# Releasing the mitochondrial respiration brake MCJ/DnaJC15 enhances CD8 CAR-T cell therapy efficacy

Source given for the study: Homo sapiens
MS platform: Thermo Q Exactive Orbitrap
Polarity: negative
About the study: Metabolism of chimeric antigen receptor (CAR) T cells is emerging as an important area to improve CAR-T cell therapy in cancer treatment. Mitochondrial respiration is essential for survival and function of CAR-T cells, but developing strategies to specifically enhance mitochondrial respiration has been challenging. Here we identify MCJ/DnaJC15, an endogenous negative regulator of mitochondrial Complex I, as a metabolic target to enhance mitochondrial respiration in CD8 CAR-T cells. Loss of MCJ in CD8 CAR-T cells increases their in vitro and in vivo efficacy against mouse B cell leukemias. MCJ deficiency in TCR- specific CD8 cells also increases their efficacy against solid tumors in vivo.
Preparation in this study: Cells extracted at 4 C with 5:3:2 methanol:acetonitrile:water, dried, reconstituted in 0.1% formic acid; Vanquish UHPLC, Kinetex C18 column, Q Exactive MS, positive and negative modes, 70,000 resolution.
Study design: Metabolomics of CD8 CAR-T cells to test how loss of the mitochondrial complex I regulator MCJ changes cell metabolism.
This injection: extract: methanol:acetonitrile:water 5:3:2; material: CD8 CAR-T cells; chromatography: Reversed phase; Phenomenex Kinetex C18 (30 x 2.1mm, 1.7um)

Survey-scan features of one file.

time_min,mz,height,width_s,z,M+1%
0.31,119.961,1.9e4,4,-,-
0.31,206.944,1.7e4,4,-,-
0.31,107.925,1.5e4,4,-,-
0.31,208.949,1.2e4,3,-,-
0.31,149.936,1.1e4,5,-,-
0.31,182.963,1.0e4,2,-,-
0.31,91.920,1.0e4,4,-,-
0.31,190.985,9.6e3,4,-,-
0.31,151.951,9.2e3,3,-,-
0.31,175.952,9.0e3,3,-,-
0.31,186.052,9.0e3,2,-,-
0.31,172.957,8.2e3,3,-,-
0.31,316.979,7.5e3,3,-,-
0.31,108.922,7.5e3,4,-,-
0.31,148.938,7.1e3,3,-,-
0.31,193.962,6.7e3,2,-,-
0.31,249.978,6.7e3,2,-,-
0.31,355.909,6.2e3,3,-,-
0.31,154.946,6.2e3,3,-,-
0.31,102.932,6.0e3,3,-,-
0.31,370.922,5.9e3,2,-,-
0.31,356.907,5.8e3,2,-,-
0.31,158.020,5.5e3,2,-,-
0.31,232.975,5.4e3,2,-,-
0.31,207.967,4.8e3,2,-,-
0.31,161.936,4.6e3,3,-,-
0.31,117.946,4.5e3,3,-,-
0.31,205.962,4.2e3,3,-,-
0.31,192.980,4.1e3,3,-,-
0.31,133.941,3.7e3,3,-,-
0.31,342.891,3.3e3,2,-,-
0.31,73.028,4.6e4,5,-,-
0.31,117.054,2.2e4,2,-,-
0.31,145.049,2.0e4,2,-,-
0.31,162.933,1.5e4,4,-,-
0.31,163.839,1.1e4,2,-,-
0.31,165.836,1.1e4,3,-,-
0.31,178.965,1.0e4,4,-,-
0.31,121.914,9.4e3,4,-,-
0.31,178.947,8.0e3,4,-,-
0.31,99.044,7.6e3,3,-,-
0.31,146.922,4.7e3,3,-,-
0.31,162.954,4.2e3,4,-,-
0.31,123.910,3.2e3,4,-,-
0.32,75.007,7.1e4,2,-,-
0.32,129.054,4.2e4,3,-,-
0.32,84.950,3.3e4,5,-,-
0.32,159.065,6.8e3,3,-,-
0.32,118.925,6.1e3,3,-,-
0.32,224.953,4.6e3,4,-,-
0.32,111.044,3.6e3,3,-,-
0.33,166.050,9.1e4,2,-,-
0.33,173.081,2.3e4,2,-,-
0.33,138.055,1.9e4,2,-,-
0.33,83.049,7.7e3,3,-,-
0.33,127.039,6.9e3,7,-,-
0.33,87.044,6.7e3,14,-,-
0.33,82.028,5.4e3,13,-,-
0.33,159.938,4.2e3,3,-,-
0.33,171.065,3.4e3,2,-,-
0.34,187.097,3.6e4,2,-,-
0.34,68.013,1.8e4,14,-,-
0.35,89.023,9.1e5,5,-,-
0.35,75.007,6.2e4,3,-,-
0.35,96.959,5.9e4,3,-,-
0.35,137.891,2.9e4,3,-,-
0.35,69.008,3.7e3,7,-,-
0.36,121.028,1.4e5,5,-,-
0.36,183.065,2.1e4,2,-,-
0.36,118.925,9.2e3,3,-,-
0.36,139.075,6.7e3,2,-,-
0.36,426.022,5.7e3,9,-,-
0.36,185.081,3.2e3,3,-,-
0.36,164.071,1.9e6,2,-,-
0.36,112.984,4.8e4,6,-,-
0.36,100.932,1.9e4,12,-,-
0.36,99.924,1.6e4,8,-,-
0.36,179.013,1.3e4,8,-,-
0.36,72.008,1.2e4,5,-,-
0.36,164.997,9.4e3,7,-,-
0.36,221.024,9.3e3,7,-,-
0.36,207.008,8.2e3,7,-,-
0.36,192.993,5.1e3,5,-,-
0.37,134.893,1.1e6,5,-,-
0.37,96.968,4.9e5,7,-,-
0.37,136.890,3.8e5,10,-,-
0.37,116.927,3.7e5,17,-,-
0.37,129.054,1.3e5,2,1,7
0.37,135.894,1.2e5,10,1,6
0.37,132.899,5.1e4,10,-,-
0.37,117.927,4.2e4,7,-,-
0.37,114.933,1.7e4,18,-,-
0.37,138.889,1.2e4,9,-,-
0.37,195.905,9.4e3,7,-,-
0.37,118.898,4.7e3,7,-,-
0.37,505.988,3.6e3,8,-,-
0.37,212.849,3.1e3,10,-,-
0.38,150.888,5.3e3,11,-,-
0.38,177.859,4.3e3,9,-,-
0.38,217.853,3.4e3,9,-,-
0.39,307.112,2.9e5,2,1,14
0.39,229.134,6.5e4,2,-,-
0.39,157.086,2.1e4,6,-,-
0.39,196.894,1.2e4,7,-,-
0.39,118.926,1.0e4,11,-,-
0.39,191.019,4.0e3,7,-,-
0.40,94.979,5.8e3,11,-,-
0.40,183.102,3.4e3,20,-,-
0.41,203.082,3.3e5,2,1,12
0.41,192.066,7.7e4,2,-,-
0.41,143.107,5.3e4,12,-,-
0.41,137.023,1.5e4,3,-,-
0.41,116.933,7.7e3,7,-,-
0.41,125.899,6.1e3,7,-,-
0.42,194.905,5.7e4,7,-,-
0.42,159.893,7.8e3,8,-,-
0.42,83.024,1.6e4,18,-,-
0.43,115.075,1.5e4,18,-,-
0.43,134.900,4.7e3,4,-,-
0.43,118.931,3.9e3,8,-,-
0.44,82.953,3.8e4,2,-,-
0.44,180.859,8.1e3,9,-,-
0.44,106.040,4.7e3,8,-,-
0.44,161.893,4.4e3,9,-,-
0.45,289.102,4.6e5,2,1,16
0.45,333.091,6.1e4,2,-,-
0.45,307.112,5.6e4,2,1,19
0.45,355.073,3.0e4,2,-,-
0.45,216.853,1.4e4,9,-,-
0.45,165.018,1.0e4,2,-,-
0.45,162.892,9.8e3,9,-,-
0.45,351.102,7.9e3,3,-,-
0.45,160.892,7.4e3,9,-,-
0.45,157.076,6.1e3,3,-,-
0.45,156.894,6.0e3,9,-,-
0.45,164.894,4.6e3,9,-,-
0.45,158.892,4.0e3,8,-,-
0.46,99.924,1.3e4,3,-,-
0.47,97.039,3.6e3,8,-,-
0.48,245.093,4.4e6,2,1,15
0.48,134.893,9.8e5,6,-,-
0.48,203.082,1.5e5,2,-,-
0.48,82.953,3.8e4,8,-,-
0.48,313.080,2.8e4,2,-,-
0.48,178.858,5.8e3,8,-,-
0.48,174.860,4.4e3,10,-,-
0.48,179.859,4.1e3,5,-,-
0.48,89.023,9.3e5,7,-,-
0.48,171.102,2.9e4,4,1,13
0.48,179.034,5.7e3,3,-,-
0.49,121.028,1.2e5,4,1,7
0.49,71.012,3.7e4,4,1,5
0.49,154.989,2.0e4,3,-,-
0.49,99.924,1.0e4,2,-,-
0.49,685.201,9.0e3,2,-,-
0.50,333.091,1.9e5,2,-,-
0.50,187.006,6.9e4,2,-,-
0.50,289.102,4.0e4,2,-,-
0.50,255.114,3.3e4,2,-,-
0.50,243.160,1.1e4,2,-,-
0.50,108.044,5.4e3,11,-,-
0.50,159.102,5.2e3,14,-,-
0.51,168.988,1.6e6,2,-,-
0.51,212.979,5.6e5,2,-,-
0.51,307.112,2.0e5,3,-,-
0.51,135.894,6.5e4,2,-,-
0.51,185.117,1.6e4,4,1,9
0.51,129.091,1.4e4,4,-,-
0.51,170.027,5.9e3,17,-,-
0.51,227.128,4.3e3,4,-,-
0.51,257.176,3.7e3,2,-,-
0.52,144.110,3.8e5,2,-,-
0.52,138.018,1.5e5,2,1,6
0.52,116.933,1.0e5,9,-,-
0.52,116.919,6.7e4,3,-,-
0.52,135.044,2.9e4,3,-,-
0.52,143.112,2.1e4,3,-,-
0.52,146.024,1.8e4,2,-,-
0.52,199.133,7.2e3,5,-,-
0.52,173.117,7.2e3,3,-,-
0.52,141.091,4.3e3,12,-,-
0.52,211.096,4.0e3,2,-,-
0.53,177.091,7.6e3,2,-,-
0.53,86.023,5.6e3,24,-,-
0.53,225.149,5.1e3,2,-,-
0.53,134.023,4.7e3,3,-,-
0.53,151.039,1.3e4,4,-,-
0.53,299.044,1.2e4,2,-,-
0.53,246.981,1.0e4,2,-,-
0.53,241.074,9.3e3,2,-,-
0.53,213.149,7.8e3,4,-,-
0.53,253.144,6.2e3,2,-,-
0.53,241.144,4.7e3,5,-,-
0.53,84.989,3.3e3,4,-,-
0.53,92.973,3.2e3,15,-,-
0.54,150.001,1.5e5,2,-,-
0.54,239.077,1.3e5,3,-,-
0.54,152.034,6.0e4,2,-,-
0.54,221.066,1.1e4,3,-,-
0.54,285.083,1.1e4,3,-,-
